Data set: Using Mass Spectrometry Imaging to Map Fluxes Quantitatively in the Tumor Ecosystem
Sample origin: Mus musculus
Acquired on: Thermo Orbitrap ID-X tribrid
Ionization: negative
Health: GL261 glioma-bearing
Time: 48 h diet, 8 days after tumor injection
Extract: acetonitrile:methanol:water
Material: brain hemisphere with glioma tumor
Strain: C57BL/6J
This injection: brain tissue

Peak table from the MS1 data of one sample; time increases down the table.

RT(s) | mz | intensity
651 | 144.975 | 4.1e3
651 | 91.031 | 3.4e3
651 | 87.003 | 2.6e3
655 | 93.001 | 3.2e4
655 | 760.906 | 2.2e3
655 | 179.056 | 2.2e3
657 | 100.986 | 6.7e3
657 | 594.795 | 2.9e3
657 | 726.796 | 2.7e3
659 | 145.098 | 6.0e3
661 | 103.039 | 3.5e4
661 | 92.022 | 7.2e3
661 | 125.900 | 4.0e3
661 | 93.009 | 2.2e3
663 | 133.014 | 7.7e3
663 | 550.832 | 4.3e3
663 | 549.851 | 3.2e3
663 | 672.988 | 2.6e3
663 | 472.859 | 2.1e3
663 | 129.056 | 2.0e3
664 | 145.098 | 1.1e4
664 | 134.047 | 4.9e3
664 | 96.970 | 4.8e3
664 | 343.044 | 4.1e3
664 | 148.040 | 2.9e3
664 | 74.991 | 2.5e3
666 | 93.001 | 3.9e4
666 | 112.052 | 1.4e4
666 | 100.986 | 7.6e3
666 | 88.040 | 7.2e3
666 | 87.009 | 5.6e3
666 | 75.962 | 4.9e3
666 | 121.029 | 3.3e3
666 | 96.009 | 2.4e3
666 | 284.268 | 2.4e3
666 | 77.970 | 2.3e3
666 | 117.019 | 2.2e3
666 | 195.033 | 2.1e3
666 | 116.035 | 2.0e3
670 | 91.021 | 3.1e4
